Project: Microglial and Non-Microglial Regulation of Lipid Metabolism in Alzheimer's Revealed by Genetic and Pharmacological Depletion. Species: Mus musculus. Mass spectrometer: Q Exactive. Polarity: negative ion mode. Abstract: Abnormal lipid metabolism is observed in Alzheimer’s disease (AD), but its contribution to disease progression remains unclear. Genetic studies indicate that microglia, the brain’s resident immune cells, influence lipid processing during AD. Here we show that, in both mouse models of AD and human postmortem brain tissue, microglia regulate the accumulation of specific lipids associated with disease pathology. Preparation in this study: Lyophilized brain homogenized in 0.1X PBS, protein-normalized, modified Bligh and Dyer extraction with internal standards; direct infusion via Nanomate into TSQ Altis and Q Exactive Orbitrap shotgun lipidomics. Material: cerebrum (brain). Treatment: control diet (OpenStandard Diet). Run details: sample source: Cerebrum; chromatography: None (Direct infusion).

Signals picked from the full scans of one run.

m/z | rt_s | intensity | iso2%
667.942 | 90 | 2.9e4 | -
758.931 | 90 | 2.9e4 | -
778.572 | 90 | 2.9e4 | -
826.513 | 90 | 2.7e4 | -
725.992 | 90 | 2.4e4 | -
919.835 | 90 | 2.1e4 | -
724.497 | 90 | 1.9e4 | -
847.528 | 90 | 1.9e4 | -
796.986 | 90 | 1.7e4 | -
578.649 | 90 | 1.7e4 | -
820.947 | 90 | 1.7e4 | -
802.956 | 90 | 1.6e4 | -
712.437 | 90 | 1.6e4 | -
720.400 | 90 | 1.6e4 | -
758.494 | 90 | 1.4e4 | -
913.577 | 90 | 1.4e4 | -
609.286 | 90 | 1.3e4 | -
961.935 | 90 | 1.1e4 | -
795.569 | 90 | 1.0e4 | -
824.573 | 91 | 1.8e4 | -
860.541 | 91 | 1.4e4 | -
685.514 | 91 | 1.1e4 | -
587.369 | 93 | 7.5e3 | -
926.423 | 93 | 1.8e4 | -
723.513 | 93 | 1.4e4 | -
624.970 | 93 | 1.4e4 | -
755.576 | 93 | 1.1e4 | -
922.917 | 93 | 1.1e4 | -
671.463 | 93 | 9.0e3 | -
840.952 | 94 | 1.3e4 | -
628.909 | 94 | 7.4e3 | -
812.536 | 94 | 4.2e4 | -
774.936 | 94 | 1.7e4 | -
760.984 | 96 | 4.5e4 | -
772.483 | 96 | 3.9e4 | -
770.503 | 96 | 3.0e4 | -
740.008 | 96 | 2.0e4 | -
892.643 | 96 | 1.8e4 | -
868.560 | 96 | 1.8e4 | -
850.926 | 96 | 1.7e4 | -
886.937 | 96 | 1.7e4 | -
585.471 | 96 | 1.6e4 | -
961.936 | 96 | 1.4e4 | -
872.838 | 96 | 1.3e4 | -
758.950 | 96 | 1.2e4 | -
724.964 | 96 | 1.3e4 | -
723.494 | 97 | 5.4e4 | -
905.618 | 97 | 4.7e4 | -
806.544 | 97 | 4.5e4 | -
792.542 | 97 | 4.3e4 | -
803.560 | 97 | 4.0e4 | -
813.545 | 97 | 3.3e4 | -
832.604 | 97 | 3.2e4 | -
821.543 | 97 | 2.9e4 | -
586.494 | 97 | 2.8e4 | -
730.545 | 97 | 2.6e4 | -
678.401 | 97 | 2.5e4 | -
861.942 | 97 | 2.4e4 | -
795.441 | 97 | 2.4e4 | -
598.495 | 97 | 2.3e4 | -
678.462 | 97 | 2.2e4 | -
670.957 | 97 | 2.2e4 | -
814.594 | 97 | 2.2e4 | -
890.948 | 97 | 2.2e4 | -
774.961 | 97 | 2.0e4 | -
820.560 | 97 | 2.0e4 | -
800.930 | 97 | 1.9e4 | -
762.998 | 97 | 1.9e4 | -
740.382 | 97 | 1.8e4 | -
835.487 | 97 | 1.8e4 | -
701.529 | 97 | 1.7e4 | -
843.592 | 97 | 1.7e4 | -
745.556 | 97 | 1.6e4 | -
835.403 | 97 | 1.6e4 | -
713.993 | 97 | 1.6e4 | -
641.424 | 97 | 1.5e4 | -
602.507 | 97 | 1.5e4 | -
608.735 | 97 | 1.5e4 | -
554.343 | 97 | 1.5e4 | -
736.948 | 97 | 1.4e4 | -
859.426 | 97 | 1.3e4 | -
861.638 | 98 | 1.0e4 | -
892.614 | 100 | 1.9e4 | -
823.528 | 100 | 1.5e4 | -
725.489 | 102 | 3.5e4 | -
784.985 | 102 | 2.5e4 | -
713.492 | 102 | 2.2e4 | -
847.528 | 102 | 2.1e4 | -
734.468 | 102 | 2.0e4 | -
724.497 | 102 | 2.0e4 | -
759.977 | 102 | 1.8e4 | -
813.581 | 102 | 1.8e4 | -
775.529 | 102 | 1.6e4 | -
656.941 | 102 | 1.6e4 | -
609.286 | 102 | 1.5e4 | -
696.478 | 102 | 1.4e4 | -
781.517 | 102 | 1.3e4 | -
736.484 | 102 | 4.5e4 | -
739.506 | 102 | 3.6e4 | -
807.532 | 102 | 2.5e4 | -
841.499 | 102 | 1.8e4 | -
599.377 | 102 | 1.7e4 | -
845.563 | 102 | 1.5e4 | -
786.936 | 102 | 1.4e4 | -
824.958 | 102 | 1.4e4 | -
724.964 | 102 | 1.2e4 | -
826.953 | 102 | 8.8e3 | -
833.608 | 103 | 1.6e4 | -
771.529 | 103 | 1.6e4 | -
957.921 | 104 | 1.1e4 | -
684.941 | 105 | 2.2e4 | -
577.453 | 105 | 1.7e4 | -
817.932 | 106 | 1.7e4 | -
810.436 | 106 | 9.9e3 | -
680.954 | 107 | 3.9e4 | -
630.958 | 107 | 1.8e4 | -
580.646 | 107 | 1.8e4 | -
888.846 | 107 | 1.7e4 | -
634.335 | 107 | 1.5e4 | -
908.940 | 107 | 1.5e4 | -
902.836 | 107 | 1.4e4 | -
872.838 | 107 | 1.3e4 | -
958.917 | 107 | 5.8e4 | -
593.448 | 107 | 4.1e4 | -
735.978 | 107 | 3.5e4 | -
726.437 | 107 | 3.2e4 | -
793.435 | 107 | 2.4e4 | -
626.443 | 107 | 2.1e4 | -
759.432 | 107 | 1.6e4 | -
658.938 | 107 | 1.6e4 | -
802.513 | 107 | 1.6e4 | -
834.945 | 107 | 1.4e4 | -
840.952 | 107 | 1.3e4 | -
893.930 | 107 | 1.1e4 | -
892.422 | 108 | 1.2e4 | -
777.561 | 108 | 2.0e4 | -
759.475 | 108 | 1.3e4 | -
826.514 | 109 | 2.8e4 | -
710.444 | 109 | 2.0e4 | -
942.419 | 109 | 1.7e4 | -
553.184 | 109 | 1.6e4 | -
781.518 | 109 | 1.5e4 | -
918.944 | 109 | 1.5e4 | -
959.922 | 109 | 1.5e4 | -
961.936 | 109 | 1.4e4 | -
830.531 | 110 | 4.8e4 | -
721.499 | 110 | 4.3e4 | -
722.511 | 110 | 4.1e4 | -
641.946 | 110 | 3.7e4 | -
776.558 | 110 | 3.5e4 | -
772.984 | 110 | 3.3e4 | -
937.938 | 110 | 3.1e4 | -
747.977 | 110 | 3.1e4 | -
716.520 | 110 | 2.7e4 | -
894.941 | 110 | 2.7e4 | -
844.604 | 110 | 2.5e4 | -
676.440 | 110 | 2.4e4 | -
876.620 | 110 | 2.4e4 | -
824.937 | 110 | 2.3e4 | -
843.431 | 110 | 2.2e4 | -
670.957 | 110 | 2.1e4 | -
650.941 | 110 | 2.1e4 | -
700.937 | 110 | 2.0e4 | -
809.430 | 110 | 1.8e4 | -
868.560 | 110 | 1.7e4 | -
761.949 | 110 | 1.7e4 | -
745.555 | 110 | 1.7e4 | -
760.439 | 110 | 1.5e4 | -
585.325 | 110 | 1.4e4 | -
699.494 | 110 | 5.9e4 | -
862.605 | 110 | 5.9e4 | -
806.543 | 110 | 5.8e4 | -
834.559 | 110 | 5.8e4 | -
758.531 | 110 | 5.7e4 | -
761.491 | 110 | 5.7e4 | -
886.604 | 110 | 5.6e4 | -
735.476 | 110 | 5.5e4 | -
658.379 | 110 | 5.5e4 | -
584.949 | 110 | 5.5e4 | -
812.535 | 110 | 5.5e4 | -
805.576 | 110 | 5.5e4 | -
925.922 | 110 | 5.4e4 | -
908.920 | 110 | 5.2e4 | -
812.578 | 110 | 5.2e4 | -
868.947 | 110 | 5.1e4 | -
643.445 | 110 | 5.0e4 | -
610.449 | 110 | 4.9e4 | -
836.574 | 110 | 4.9e4 | -
769.499 | 110 | 4.8e4 | -
744.950 | 110 | 4.8e4 | -
988.840 | 110 | 4.7e4 | -
693.442 | 110 | 4.7e4 | -
804.952 | 110 | 4.6e4 | -
743.438 | 110 | 4.6e4 | -
809.550 | 110 | 4.6e4 | -
746.485 | 110 | 4.6e4 | -
850.549 | 110 | 4.5e4 | -
560.452 | 110 | 4.5e4 | -
904.945 | 110 | 4.5e4 | -
736.483 | 110 | 4.5e4 | -
861.546 | 110 | 4.5e4 | -
624.951 | 110 | 4.4e4 | -
764.521 | 110 | 4.4e4 | -
567.948 | 110 | 4.3e4 | -
742.536 | 110 | 4.3e4 | -
608.950 | 110 | 4.2e4 | -
834.618 | 110 | 4.2e4 | -
724.483 | 110 | 4.1e4 | -
844.560 | 110 | 4.1e4 | -
660.445 | 110 | 4.1e4 | -
807.498 | 110 | 4.1e4 | -
681.471 | 110 | 4.1e4 | -
852.573 | 110 | 4.0e4 | -
844.639 | 110 | 4.0e4 | -
934.940 | 110 | 4.0e4 | -
644.957 | 110 | 4.0e4 | -
856.927 | 110 | 3.9e4 | -
573.327 | 110 | 3.9e4 | -
892.530 | 110 | 3.8e4 | -
974.827 | 110 | 3.7e4 | -
558.953 | 110 | 3.7e4 | -
830.589 | 110 | 3.7e4 | -
686.855 | 110 | 3.6e4 | -
591.949 | 110 | 3.6e4 | -
803.560 | 110 | 3.6e4 | -
574.313 | 110 | 3.5e4 | -
741.940 | 110 | 3.4e4 | -
708.934 | 110 | 3.4e4 | -
821.853 | 110 | 3.3e4 | -
954.838 | 110 | 3.3e4 | -
780.948 | 110 | 3.3e4 | -
727.000 | 110 | 3.3e4 | -
834.484 | 110 | 3.2e4 | -
711.364 | 110 | 3.2e4 | -
740.939 | 110 | 3.2e4 | -
826.431 | 110 | 3.2e4 | -
832.604 | 110 | 3.2e4 | -
798.534 | 110 | 3.2e4 | -
667.942 | 110 | 3.2e4 | -
756.934 | 110 | 3.1e4 | -
876.426 | 110 | 3.1e4 | -
791.935 | 110 | 3.1e4 | -
643.552 | 110 | 3.1e4 | -
566.440 | 110 | 3.0e4 | -
891.921 | 110 | 3.0e4 | -
920.940 | 110 | 3.0e4 | -
860.636 | 110 | 2.9e4 | -
723.476 | 110 | 2.9e4 | -
892.616 | 110 | 2.9e4 | -
801.545 | 110 | 2.8e4 | -
730.545 | 110 | 2.8e4 | -
634.946 | 110 | 2.7e4 | -
973.834 | 110 | 2.6e4 | -
797.546 | 110 | 2.6e4 | -
854.494 | 110 | 2.6e4 | -
794.566 | 110 | 2.5e4 | -
802.955 | 110 | 2.5e4 | -
586.494 | 110 | 2.5e4 | -
726.959 | 110 | 2.4e4 | -
841.924 | 110 | 2.4e4 | -
976.780 | 110 | 2.4e4 | -
823.528 | 110 | 2.4e4 | -
600.254 | 110 | 2.3e4 | -
640.946 | 110 | 2.3e4 | -
736.390 | 110 | 2.3e4 | -
861.592 | 110 | 2.3e4 | -
971.940 | 110 | 2.2e4 | -
887.476 | 110 | 2.2e4 | -
826.550 | 110 | 2.2e4 | -
657.531 | 110 | 2.1e4 | -
984.822 | 110 | 2.1e4 | -
792.951 | 110 | 2.1e4 | -
948.858 | 110 | 2.0e4 | -
599.377 | 110 | 2.0e4 | -
658.442 | 110 | 2.0e4 | -
788.940 | 110 | 1.9e4 | -
775.529 | 110 | 1.9e4 | -
590.675 | 110 | 1.9e4 | -
790.955 | 110 | 1.8e4 | -
976.420 | 110 | 1.8e4 | -
702.962 | 110 | 1.8e4 | -
878.929 | 110 | 1.8e4 | -
900.923 | 110 | 1.7e4 | -
566.951 | 110 | 1.7e4 | -
736.948 | 110 | 1.7e4 | -
774.935 | 111 | 1.7e4 | -
758.931 | 114 | 4.6e4 | -
864.566 | 114 | 2.9e4 | -
608.950 | 114 | 2.6e4 | -
842.587 | 114 | 2.0e4 | -
992.416 | 114 | 1.6e4 | -
774.960 | 114 | 1.4e4 | -
751.503 | 114 | 1.3e4 | -
883.923 | 114 | 1.3e4 | -
576.969 | 114 | 1.2e4 | -
863.654 | 114 | 1.2e4 | -
959.921 | 114 | 1.1e4 | -
768.543 | 114 | 1.1e4 | -
892.945 | 114 | 7.3e3 | -
624.970 | 115 | 1.4e4 | -
845.563 | 115 | 1.2e4 | -
599.377 | 116 | 1.2e4 | -
783.930 | 116 | 9.5e3 | -
771.390 | 116 | 6.7e3 | -
892.423 | 117 | 8.8e3 | -
924.929 | 117 | 1.3e4 | -
974.913 | 117 | 1.3e4 | -
741.940 | 118 | 2.7e4 | -
658.948 | 118 | 2.0e4 | -
627.450 | 118 | 1.5e4 | -
858.943 | 118 | 1.5e4 | -
808.946 | 118 | 1.4e4 | -
593.284 | 118 | 1.3e4 | -
628.908 | 118 | 1.3e4 | -
728.375 | 118 | 1.1e4 | -
609.286 | 118 | 1.0e4 | -
776.957 | 118 | 1.0e4 | -
906.924 | 118 | 9.9e3 | -
585.471 | 118 | 8.4e3 | -
818.530 | 119 | 1.7e4 | -
678.905 | 119 | 1.6e4 | -
862.554 | 119 | 1.4e4 | -
795.514 | 119 | 1.2e4 | -
758.967 | 119 | 9.8e3 | -
847.528 | 119 | 8.2e3 | -
738.500 | 120 | 5.4e4 | -
736.483 | 120 | 4.4e4 | -
806.543 | 120 | 4.0e4 | -
773.490 | 120 | 3.8e4 | -
728.009 | 120 | 3.6e4 | -
724.985 | 120 | 3.5e4 | -
751.000 | 120 | 3.5e4 | -
772.483 | 120 | 3.0e4 | -
796.510 | 120 | 2.8e4 | -
719.397 | 120 | 2.8e4 | -
770.526 | 120 | 2.6e4 | -
803.560 | 120 | 2.4e4 | -
678.463 | 120 | 2.3e4 | -
626.443 | 120 | 2.2e4 | -
723.476 | 120 | 2.1e4 | -
800.930 | 120 | 2.1e4 | -
794.566 | 120 | 2.0e4 | -
821.543 | 120 | 1.8e4 | -
850.927 | 120 | 1.8e4 | -
841.531 | 120 | 1.8e4 | -
617.354 | 120 | 1.8e4 | -
784.484 | 120 | 1.7e4 | -
992.416 | 120 | 1.7e4 | -
893.427 | 120 | 1.6e4 | -
834.567 | 120 | 1.5e4 | -
658.937 | 120 | 1.5e4 | -
723.514 | 120 | 1.5e4 | -
828.932 | 120 | 1.5e4 | -
779.576 | 120 | 1.5e4 | -
888.847 | 120 | 1.4e4 | -
710.444 | 120 | 1.4e4 | -
598.495 | 120 | 1.4e4 | -
796.985 | 120 | 1.3e4 | -
840.951 | 120 | 1.3e4 | -
913.578 | 120 | 1.3e4 | -
854.589 | 120 | 1.2e4 | -
856.507 | 120 | 1.2e4 | -
820.560 | 120 | 1.2e4 | -
750.934 | 120 | 1.8e4 | -
926.423 | 121 | 2.3e4 | -
845.643 | 121 | 1.9e4 | -
660.551 | 121 | 1.8e4 | -
961.936 | 121 | 1.5e4 | -
634.335 | 121 | 1.5e4 | -
781.518 | 121 | 1.4e4 | -
824.958 | 121 | 1.5e4 | -
691.525 | 121 | 1.2e4 | -
739.000 | 123 | 5.8e4 | -
761.490 | 123 | 5.4e4 | -
748.482 | 123 | 5.3e4 | -
749.992 | 123 | 4.9e4 | -
736.483 | 123 | 4.5e4 | -
760.484 | 123 | 4.3e4 | -
812.533 | 123 | 3.5e4 | -
727.000 | 123 | 3.4e4 | -
750.933 | 123 | 3.3e4 | -
863.608 | 123 | 3.1e4 | -
793.435 | 123 | 2.9e4 | -
798.534 | 123 | 2.5e4 | -
759.476 | 123 | 2.3e4 | -
725.992 | 123 | 2.1e4 | -
678.401 | 123 | 1.9e4 | -
628.909 | 123 | 1.8e4 | -
724.447 | 123 | 1.7e4 | -
580.646 | 123 | 1.7e4 | -
893.534 | 123 | 1.7e4 | -
957.921 | 123 | 1.6e4 | -
561.216 | 123 | 1.5e4 | -
553.184 | 123 | 1.5e4 | -
724.964 | 123 | 1.3e4 | -
943.424 | 123 | 1.3e4 | -
649.277 | 123 | 1.3e4 | -
626.966 | 123 | 1.3e4 | -
741.379 | 123 | 1.2e4 | -
624.970 | 123 | 1.2e4 | -
